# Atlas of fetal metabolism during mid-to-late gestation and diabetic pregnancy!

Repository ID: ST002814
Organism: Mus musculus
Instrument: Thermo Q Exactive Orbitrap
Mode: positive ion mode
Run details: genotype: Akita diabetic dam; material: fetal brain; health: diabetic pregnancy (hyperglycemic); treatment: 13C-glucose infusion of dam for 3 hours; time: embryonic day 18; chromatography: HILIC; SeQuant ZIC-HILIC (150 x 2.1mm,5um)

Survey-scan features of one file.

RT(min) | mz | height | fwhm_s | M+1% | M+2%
6.44 | 160.060 | 4.1e4 | 19 | - | -
6.44 | 129.066 | 3.3e4 | 41 | - | -
6.44 | 145.097 | 3.2e4 | 28 | - | -
6.44 | 254.068 | 3.0e4 | 16 | - | -
6.44 | 235.117 | 2.9e4 | 72 | - | -
6.44 | 244.117 | 2.4e4 | 56 | - | -
6.44 | 260.073 | 2.4e4 | 19 | - | -
6.44 | 215.138 | 2.1e4 | 41 | - | -
6.44 | 146.070 | 2.1e4 | 19 | - | -
6.44 | 230.114 | 2.0e4 | 50 | - | -
6.44 | 206.066 | 1.6e4 | 34 | - | -
6.44 | 201.112 | 1.5e4 | 19 | - | -
6.49 | 209.072 | 8.6e4 | 19 | - | -
6.49 | 202.071 | 8.4e4 | 19 | - | -
6.49 | 342.201 | 5.7e4 | 28 | - | -
6.49 | 344.089 | 4.9e4 | 25 | - | -
6.49 | 208.044 | 3.7e4 | 31 | - | -
6.49 | 207.065 | 3.6e4 | 22 | - | -
6.49 | 127.050 | 3.3e4 | 25 | - | -
6.49 | 220.081 | 2.7e4 | 13 | - | -
6.49 | 208.069 | 2.1e4 | 13 | - | -
6.49 | 104.042 | 2.0e4 | 16 | - | -
6.49 | 104.082 | 1.9e4 | 25 | - | -
6.54 | 322.105 | 1.4e5 | 22 | 17 | -
6.54 | 225.071 | 1.4e5 | 28 | - | -
6.54 | 206.062 | 7.2e4 | 22 | - | -
6.54 | 164.066 | 5.0e4 | 69 | - | -
6.54 | 252.143 | 5.0e4 | 280 | - | -
6.54 | 330.128 | 4.9e4 | 16 | - | -
6.54 | 168.076 | 4.5e4 | 22 | - | -
6.54 | 210.060 | 4.4e4 | 22 | - | -
6.54 | 204.077 | 4.3e4 | 22 | - | -
6.54 | 190.082 | 4.1e4 | 25 | - | -
6.54 | 156.102 | 4.0e4 | 22 | - | -
6.54 | 351.157 | 3.8e4 | 16 | - | -
6.54 | 292.034 | 3.2e4 | 16 | - | -
6.54 | 174.039 | 2.9e4 | 31 | - | -
6.54 | 204.117 | 2.7e4 | 13 | - | -
6.54 | 360.138 | 2.6e4 | 28 | - | -
6.54 | 151.096 | 2.5e4 | 56 | - | -
6.54 | 218.102 | 2.4e4 | 28 | - | -
6.54 | 145.049 | 2.4e4 | 13 | - | -
6.54 | 414.139 | 2.2e4 | 31 | - | -
6.54 | 264.107 | 2.2e4 | 19 | - | -
6.54 | 262.101 | 2.1e4 | 16 | - | -
6.54 | 295.113 | 1.7e4 | 19 | - | -
6.60 | 440.204 | 1.1e5 | 72 | - | -
6.60 | 248.112 | 5.9e4 | 22 | - | -
6.60 | 212.014 | 4.9e4 | 28 | - | -
6.60 | 192.065 | 4.9e4 | 19 | - | -
6.60 | 190.049 | 2.7e4 | 34 | - | -
6.60 | 236.112 | 2.3e4 | 31 | - | -
6.60 | 226.107 | 1.6e4 | 19 | - | -
6.65 | 252.107 | 1.8e5 | 25 | - | -
6.65 | 254.114 | 8.6e4 | 25 | - | -
6.65 | 212.131 | 8.5e4 | 34 | - | -
6.65 | 189.106 | 6.7e4 | 28 | - | -
6.65 | 574.093 | 5.1e4 | 16 | - | -
6.65 | 277.088 | 4.5e4 | 22 | - | -
6.65 | 810.130 | 4.1e4 | 25 | - | -
6.65 | 257.123 | 3.5e4 | 19 | - | -
6.65 | 149.117 | 2.5e4 | 47 | - | -
6.65 | 372.082 | 2.3e4 | 22 | - | -
6.65 | 185.092 | 1.8e4 | 19 | - | -
6.65 | 198.112 | 1.8e4 | 28 | - | -
6.65 | 214.032 | 1.6e4 | 16 | - | -
6.65 | 287.134 | 1.6e4 | 12 | - | -
6.70 | 183.086 | 1.8e5 | 25 | - | -
6.70 | 204.097 | 1.6e5 | 25 | - | -
6.70 | 255.117 | 1.2e5 | 19 | - | -
6.70 | 193.094 | 1.1e5 | 88 | - | -
6.70 | 164.029 | 1.1e5 | 16 | - | -
6.70 | 288.137 | 1.1e5 | 25 | - | -
6.70 | 120.049 | 1.1e5 | 22 | - | -
6.70 | 304.099 | 1.0e5 | 19 | 34 | -
6.70 | 283.121 | 1.0e5 | 19 | - | -
6.70 | 253.110 | 1.0e5 | 19 | - | -
6.70 | 277.099 | 7.0e4 | 19 | - | -
6.70 | 280.109 | 6.6e4 | 19 | - | -
6.70 | 284.124 | 6.1e4 | 22 | - | -
6.70 | 212.052 | 5.8e4 | 28 | - | -
6.70 | 221.042 | 5.6e4 | 19 | - | -
6.70 | 212.135 | 5.0e4 | 28 | - | -
6.70 | 207.107 | 4.8e4 | 19 | - | -
6.70 | 285.127 | 4.7e4 | 22 | - | -
6.70 | 256.120 | 4.5e4 | 19 | - | -
6.70 | 212.075 | 4.4e4 | 34 | - | -
6.70 | 310.119 | 4.3e4 | 19 | - | -
6.70 | 205.101 | 4.0e4 | 19 | - | -
6.70 | 261.137 | 4.0e4 | 19 | - | -
6.70 | 345.167 | 4.0e4 | 19 | - | -
6.70 | 210.084 | 3.8e4 | 16 | - | -
6.70 | 382.199 | 3.8e4 | 44 | - | -
6.70 | 416.155 | 3.7e4 | 16 | - | -
6.70 | 306.106 | 3.2e4 | 16 | - | -
6.70 | 359.183 | 2.8e4 | 12 | - | -
6.70 | 190.118 | 2.4e4 | 22 | - | -
6.70 | 401.175 | 2.3e4 | 22 | - | -
6.70 | 234.096 | 1.9e4 | 28 | - | -
6.70 | 274.175 | 1.8e4 | 34 | - | -
6.75 | 406.130 | 1.9e5 | 22 | 22 | -
6.75 | 205.118 | 1.9e5 | 22 | - | -
6.75 | 274.090 | 1.8e5 | 22 | 26 | 24
6.75 | 120.101 | 1.6e5 | 16 | - | -
6.75 | 212.127 | 1.5e5 | 25 | - | -
6.75 | 142.047 | 1.5e5 | 16 | - | -
6.75 | 314.083 | 1.3e5 | 19 | - | -
6.75 | 120.083 | 1.2e5 | 22 | - | -
6.75 | 213.084 | 1.1e5 | 12 | - | -
6.75 | 292.102 | 1.1e5 | 22 | - | -
6.75 | 176.128 | 9.9e4 | 22 | - | -
6.75 | 212.064 | 9.3e4 | 19 | - | -
6.75 | 208.078 | 8.6e4 | 22 | - | -
6.75 | 384.148 | 8.1e4 | 25 | - | -
6.75 | 120.075 | 8.0e4 | 13 | - | -
6.75 | 120.057 | 6.9e4 | 12 | - | -
6.75 | 212.108 | 6.6e4 | 25 | - | -
6.75 | 200.112 | 6.5e4 | 25 | - | -
6.75 | 236.072 | 6.5e4 | 82 | - | -
6.75 | 411.159 | 6.2e4 | 16 | - | -
6.75 | 198.042 | 6.1e4 | 19 | - | -
6.75 | 313.122 | 6.0e4 | 22 | - | -
6.75 | 503.206 | 6.0e4 | 19 | - | -
6.75 | 543.181 | 5.5e4 | 12 | - | -
6.75 | 200.103 | 5.2e4 | 25 | - | -
6.75 | 219.097 | 5.0e4 | 28 | - | -
6.75 | 120.073 | 4.7e4 | 16 | - | -
6.75 | 135.084 | 4.4e4 | 22 | - | -
6.75 | 260.171 | 4.3e4 | 22 | - | -
6.75 | 117.066 | 3.6e4 | 25 | - | -
6.75 | 230.026 | 3.2e4 | 50 | - | -
6.75 | 422.104 | 3.1e4 | 16 | - | -
6.75 | 327.102 | 3.0e4 | 19 | - | -
6.75 | 209.081 | 2.9e4 | 16 | - | -
6.75 | 441.207 | 2.9e4 | 72 | - | -
6.75 | 252.047 | 2.3e4 | 12 | - | -
6.75 | 244.048 | 2.2e4 | 12 | - | -
6.75 | 206.133 | 2.1e4 | 16 | - | -
6.75 | 432.180 | 2.0e4 | 13 | - | -
6.80 | 302.133 | 1.9e5 | 19 | 13 | -
6.80 | 189.086 | 1.6e5 | 22 | - | -
6.80 | 219.047 | 1.4e5 | 16 | - | -
6.80 | 290.134 | 1.4e5 | 22 | 23 | 21
6.80 | 358.196 | 1.3e5 | 19 | - | -
6.80 | 213.094 | 1.3e5 | 50 | - | -
6.80 | 233.062 | 1.1e5 | 41 | - | -
6.80 | 174.076 | 1.0e5 | 19 | - | -
6.80 | 192.159 | 7.5e4 | 19 | - | -
6.80 | 301.142 | 6.5e4 | 25 | - | -
6.80 | 181.033 | 6.1e4 | 13 | - | -
6.80 | 232.042 | 5.8e4 | 28 | - | -
6.80 | 474.160 | 5.6e4 | 13 | - | -
6.80 | 302.143 | 5.4e4 | 16 | - | -
6.80 | 187.107 | 4.8e4 | 22 | - | -
6.80 | 219.026 | 4.6e4 | 34 | - | -
6.80 | 402.189 | 4.2e4 | 16 | - | -
6.80 | 146.165 | 4.2e4 | 75 | - | -
6.80 | 487.278 | 3.7e4 | 19 | - | -
6.80 | 335.104 | 3.6e4 | 12 | - | -
6.80 | 441.153 | 3.5e4 | 22 | - | -
6.80 | 196.080 | 3.3e4 | 78 | - | -
6.80 | 182.093 | 3.3e4 | 34 | - | -
6.80 | 250.085 | 3.2e4 | 19 | - | -
6.80 | 234.066 | 3.1e4 | 16 | - | -
6.80 | 324.115 | 3.0e4 | 16 | - | -
6.80 | 502.274 | 2.4e4 | 16 | - | -
6.80 | 135.066 | 2.3e4 | 47 | - | -
6.80 | 239.123 | 2.1e4 | 13 | - | -
6.80 | 240.089 | 2.0e4 | 16 | - | -
6.80 | 332.073 | 2.0e4 | 22 | - | -
6.80 | 220.100 | 1.8e4 | 19 | - | -
6.86 | 212.060 | 1.5e5 | 34 | - | -
6.86 | 121.062 | 1.4e5 | 19 | - | -
6.86 | 120.071 | 1.1e5 | 19 | - | -
6.86 | 279.047 | 1.1e5 | 13 | - | -
6.86 | 120.030 | 1.0e5 | 25 | - | -
6.86 | 120.058 | 7.4e4 | 19 | - | -
6.86 | 212.177 | 5.9e4 | 28 | - | -
6.86 | 401.213 | 5.9e4 | 22 | - | -
6.86 | 346.123 | 4.7e4 | 19 | - | -
6.86 | 212.077 | 4.6e4 | 34 | - | -
6.86 | 231.097 | 4.0e4 | 28 | - | -
6.86 | 181.089 | 3.9e4 | 38 | - | -
6.86 | 308.090 | 3.9e4 | 34 | - | -
6.86 | 294.117 | 3.9e4 | 16 | - | -
6.86 | 240.107 | 3.8e4 | 22 | - | -
6.86 | 235.069 | 3.4e4 | 13 | - | -
6.86 | 311.107 | 2.9e4 | 34 | - | -
6.86 | 183.096 | 2.6e4 | 31 | - | -
6.86 | 246.133 | 2.4e4 | 50 | - | -
6.86 | 143.106 | 1.9e4 | 44 | - | -
6.91 | 360.149 | 1.7e5 | 16 | - | -
6.91 | 523.046 | 1.4e5 | 12 | - | -
6.91 | 270.136 | 1.3e5 | 16 | - | -
6.91 | 271.139 | 9.8e4 | 16 | - | -
6.91 | 148.060 | 6.1e4 | 25 | - | -
6.91 | 186.106 | 5.0e4 | 34 | - | -
6.91 | 120.055 | 4.5e4 | 22 | - | -
6.91 | 203.102 | 4.3e4 | 19 | - | -
6.91 | 212.111 | 3.9e4 | 41 | - | -
6.91 | 245.112 | 3.7e4 | 28 | - | -
6.91 | 383.085 | 3.3e4 | 12 | - | -
6.91 | 188.175 | 3.3e4 | 44 | - | -
6.96 | 198.097 | 1.3e5 | 47 | - | -
6.96 | 223.081 | 1.2e5 | 19 | - | -
6.96 | 126.035 | 1.2e5 | 15 | - | -
6.96 | 219.133 | 1.1e5 | 22 | - | -
6.96 | 280.091 | 1.0e5 | 18 | - | -
6.96 | 284.079 | 5.6e4 | 12 | - | -
7.01 | 258.164 | 1.6e5 | 15 | - | -
7.01 | 233.112 | 1.2e5 | 18 | - | -
7.01 | 328.113 | 8.9e4 | 16 | - | -
7.01 | 86.060 | 8.5e4 | 41 | - | -
7.01 | 385.152 | 5.5e4 | 9 | - | -
7.01 | 284.065 | 5.3e4 | 12 | - | -
7.01 | 337.108 | 5.2e4 | 12 | - | -
7.06 | 257.995 | 1.8e5 | 18 | - | -
7.06 | 126.032 | 1.8e5 | 18 | - | -
7.06 | 361.086 | 1.5e5 | 12 | - | -
7.06 | 311.134 | 1.1e5 | 18 | - | -
7.06 | 315.148 | 1.1e5 | 25 | - | -
7.06 | 469.196 | 1.1e5 | 15 | - | -
7.06 | 310.131 | 1.1e5 | 18 | - | -
7.06 | 312.138 | 9.3e4 | 12 | - | -
7.06 | 259.068 | 7.1e4 | 12 | - | -
7.12 | 104.107 | 1.9e5 | 12 | - | -
7.12 | 126.014 | 1.7e5 | 15 | - | -
7.12 | 126.030 | 1.7e5 | 9 | - | -
7.12 | 876.105 | 1.6e5 | 15 | - | -
7.12 | 110.007 | 1.6e5 | 15 | - | -
7.12 | 126.028 | 1.4e5 | 12 | - | -
7.12 | 126.042 | 1.1e5 | 9 | - | -
7.12 | 768.118 | 1.0e5 | 9 | - | -
7.16 | 643.105 | 2.0e5 | 12 | - | -
7.16 | 520.086 | 2.0e5 | 18 | - | -
7.16 | 258.050 | 1.6e5 | 15 | - | -
7.16 | 751.092 | 1.5e5 | 12 | - | -
7.16 | 258.074 | 1.4e5 | 34 | - | -
7.22 | 715.124 | 1.6e5 | 15 | - | -
7.27 | 257.090 | 1.5e5 | 16 | - | -
7.32 | 249.155 | 1.5e5 | 28 | - | -
7.37 | 235.041 | 1.6e5 | 16 | - | -
7.37 | 115.050 | 1.1e5 | 25 | - | -
7.43 | 91.286 | 1.2e5 | 25 | - | -
7.48 | 101.071 | 1.8e5 | 37 | - | -
7.53 | 123.055 | 1.5e5 | 28 | - | -
7.53 | 189.123 | 1.4e5 | 15 | - | -
7.58 | 294.148 | 1.9e5 | 12 | - | -
7.58 | 473.118 | 1.6e5 | 15 | - | -
7.58 | 169.058 | 1.5e5 | 12 | - | -
7.58 | 296.155 | 1.1e5 | 12 | - | -
7.58 | 135.066 | 1.1e5 | 22 | - | -
7.58 | 171.076 | 1.0e5 | 18 | - | -
7.58 | 86.051 | 6.6e4 | 37 | - | -
7.63 | 433.104 | 1.9e5 | 19 | - | -
7.63 | 270.063 | 6.3e4 | 12 | - | -
7.68 | 358.163 | 2.0e5 | 15 | - | -
7.68 | 266.122 | 1.2e5 | 18 | - | -
7.68 | 768.118 | 8.2e4 | 12 | - | -
7.68 | 179.048 | 7.0e4 | 18 | - | -
7.73 | 104.066 | 1.8e5 | 12 | - | -
7.73 | 616.170 | 1.2e5 | 12 | - | -
7.73 | 523.145 | 1.2e5 | 12 | - | -
7.73 | 227.113 | 1.0e5 | 12 | - | -
7.73 | 104.084 | 9.9e4 | 12 | - | -
7.73 | 361.181 | 8.0e4 | 15 | - | -
7.73 | 293.090 | 7.9e4 | 18 | - | -
7.73 | 106.065 | 6.2e4 | 30 | - | -
7.79 | 98.983 | 1.4e5 | 21 | - | -
7.79 | 192.077 | 9.5e4 | 18 | - | -
7.79 | 342.201 | 8.6e4 | 27 | - | -
7.79 | 105.045 | 6.6e4 | 18 | - | -
7.79 | 106.086 | 4.6e4 | 40 | - | -
7.84 | 198.052 | 1.9e5 | 21 | - | -
7.84 | 471.139 | 1.8e5 | 21 | 34 | -
7.84 | 175.071 | 1.3e5 | 30 | - | -
7.84 | 88.076 | 9.1e4 | 315 | - | -
7.84 | 71.072 | 5.9e4 | 27 | - | -
7.88 | 105.068 | 1.8e5 | 18 | - | -
7.88 | 339.107 | 1.5e5 | 21 | - | -
7.88 | 104.078 | 1.4e5 | 24 | - | -
7.88 | 86.096 | 1.1e5 | 18 | - | -
7.88 | 89.070 | 1.1e5 | 24 | - | -
7.88 | 148.107 | 9.6e4 | 21 | - | -
7.88 | 128.070 | 9.3e4 | 18 | - | -
7.88 | 80.973 | 7.3e4 | 31 | - | -
7.88 | 104.081 | 6.6e4 | 40 | - | -
7.88 | 297.146 | 5.8e4 | 24 | - | -
7.88 | 146.980 | 4.8e4 | 257 | - | -
7.88 | 104.106 | 4.8e4 | 12 | - | -
7.93 | 287.136 | 1.4e5 | 21 | - | -
7.93 | 103.058 | 1.0e5 | 21 | - | -
7.93 | 191.164 | 8.6e4 | 160 | - | -
7.93 | 317.154 | 7.0e4 | 27 | - | -
7.93 | 252.107 | 5.0e4 | 15 | - | -
7.98 | 184.274 | 1.8e5 | 24 | - | -
7.98 | 184.270 | 1.6e5 | 27 | - | -
7.98 | 104.062 | 1.3e5 | 21 | - | -
7.98 | 148.066 | 1.2e5 | 18 | - | -
7.98 | 156.041 | 1.2e5 | 27 | - | -
7.98 | 339.141 | 7.8e4 | 21 | - | -
7.98 | 151.064 | 7.2e4 | 18 | - | -
7.98 | 331.068 | 6.6e4 | 27 | - | -
7.98 | 91.784 | 5.0e4 | 15 | - | -
7.98 | 425.042 | 4.8e4 | 22 | - | -
7.98 | 391.283 | 4.5e4 | 34 | - | -
8.03 | 389.120 | 1.9e5 | 18 | - | -
8.03 | 222.028 | 1.2e5 | 31 | - | -
8.03 | 164.091 | 9.0e4 | 25 | - | -
8.03 | 345.105 | 8.0e4 | 12 | - | -
8.03 | 113.000 | 7.4e4 | 18 | - | -
8.03 | 318.046 | 7.2e4 | 19 | - | -
8.08 | 359.120 | 1.0e5 | 19 | - | -
8.08 | 582.209 | 9.9e4 | 16 | - | -
8.08 | 336.139 | 9.6e4 | 25 | - | -
8.08 | 274.067 | 8.1e4 | 19 | - | -
8.08 | 421.110 | 7.6e4 | 24 | - | -
8.08 | 353.107 | 6.9e4 | 15 | - | -
8.08 | 384.113 | 5.8e4 | 19 | - | -
8.14 | 179.113 | 1.3e5 | 19 | - | -
8.14 | 279.118 | 1.3e5 | 19 | - | -
8.14 | 428.177 | 1.0e5 | 19 | - | -
8.14 | 301.126 | 9.9e4 | 16 | - | -
8.14 | 513.137 | 9.4e4 | 34 | - | -
8.14 | 246.079 | 9.2e4 | 34 | - | -
8.14 | 144.065 | 6.9e4 | 31 | - | -
8.14 | 180.116 | 6.3e4 | 19 | - | -
8.14 | 102.128 | 6.1e4 | 19 | - | -
8.14 | 351.109 | 4.0e4 | 13 | - | -
8.19 | 198.084 | 1.7e5 | 16 | - | -
8.19 | 88.040 | 1.6e5 | 22 | - | -
8.19 | 116.034 | 1.2e5 | 22 | - | -
8.19 | 177.100 | 9.2e4 | 16 | - | -
8.19 | 387.189 | 7.6e4 | 16 | - | -
8.19 | 113.071 | 6.3e4 | 22 | - | -
8.19 | 329.148 | 5.9e4 | 16 | - | -
8.19 | 214.010 | 5.7e4 | 12 | - | -
8.19 | 250.092 | 5.6e4 | 12 | - | -
8.19 | 485.128 | 4.0e4 | 16 | - | -
8.19 | 238.091 | 3.6e4 | 22 | - | -
8.19 | 134.027 | 3.5e4 | 13 | - | -
8.19 | 89.043 | 3.2e4 | 16 | - | -
8.19 | 166.107 | 3.1e4 | 263 | - | -
8.24 | 302.062 | 1.2e5 | 19 | - | -
8.24 | 378.068 | 1.1e5 | 12 | - | -
8.24 | 245.060 | 1.1e5 | 16 | - | -
8.24 | 271.103 | 5.7e4 | 19 | - | -
8.24 | 284.052 | 4.9e4 | 12 | - | -
8.24 | 298.096 | 4.6e4 | 19 | - | -
8.24 | 511.094 | 4.6e4 | 12 | - | -
8.24 | 359.147 | 4.5e4 | 40 | - | -
8.24 | 365.104 | 3.0e4 | 22 | - | -
8.24 | 397.155 | 2.1e4 | 16 | - | -
8.29 | 282.117 | 1.6e5 | 19 | - | -
8.29 | 190.047 | 1.1e5 | 16 | - | -
8.29 | 195.003 | 1.1e5 | 12 | - | -
8.29 | 270.100 | 4.6e4 | 19 | - | -
8.29 | 560.077 | 4.5e4 | 12 | - | -
8.29 | 193.057 | 3.5e4 | 13 | - | -
8.29 | 306.074 | 3.0e4 | 22 | - | -
8.29 | 345.139 | 2.8e4 | 19 | - | -
8.29 | 174.087 | 2.0e4 | 25 | - | -
8.34 | 276.118 | 1.6e5 | 22 | 27 | -
8.34 | 310.112 | 1.1e5 | 22 | 15 | -
8.34 | 431.071 | 1.0e5 | 19 | - | -
8.34 | 356.086 | 9.3e4 | 22 | - | -
8.34 | 360.149 | 8.8e4 | 53 | - | -
8.34 | 417.090 | 5.2e4 | 13 | - | -
8.34 | 359.095 | 5.1e4 | 19 | - | -
8.34 | 164.055 | 3.5e4 | 25 | - | -
8.34 | 279.128 | 2.6e4 | 22 | - | -
8.34 | 165.113 | 2.0e4 | 198 | - | -
8.40 | 384.055 | 9.0e4 | 13 | - | -
8.40 | 606.143 | 7.2e4 | 16 | - | -
8.40 | 264.047 | 5.9e4 | 53 | - | -
8.40 | 442.184 | 5.4e4 | 16 | - | -
8.40 | 263.049 | 5.0e4 | 38 | - | -
8.40 | 249.998 | 3.7e4 | 16 | - | -
8.40 | 288.118 | 3.2e4 | 22 | - | -
8.40 | 455.074 | 3.0e4 | 13 | - | -
8.40 | 248.169 | 2.7e4 | 123 | - | -
8.40 | 387.065 | 2.7e4 | 13 | - | -
8.40 | 257.168 | 1.3e4 | 22 | - | -
8.45 | 445.059 | 1.7e5 | 16 | - | -
8.45 | 212.034 | 1.4e5 | 13 | - | -
8.45 | 325.042 | 1.3e5 | 16 | - | -
8.45 | 519.125 | 1.3e5 | 19 | - | -
8.45 | 212.077 | 1.1e5 | 19 | - | -
8.45 | 216.014 | 9.9e4 | 19 | - | -
8.45 | 656.095 | 8.6e4 | 13 | - | -
8.45 | 205.081 | 8.2e4 | 22 | - | -
8.45 | 211.959 | 6.0e4 | 13 | - | -
8.45 | 212.006 | 5.7e4 | 19 | - | -
8.45 | 483.044 | 5.5e4 | 13 | - | -
8.45 | 260.052 | 5.4e4 | 16 | - | -
8.45 | 212.124 | 5.4e4 | 31 | - | -
8.45 | 172.071 | 5.1e4 | 25 | - | -
8.45 | 630.069 | 4.4e4 | 19 | - | -
8.45 | 470.142 | 4.2e4 | 35 | - | -
8.45 | 329.004 | 3.2e4 | 133 | - | -
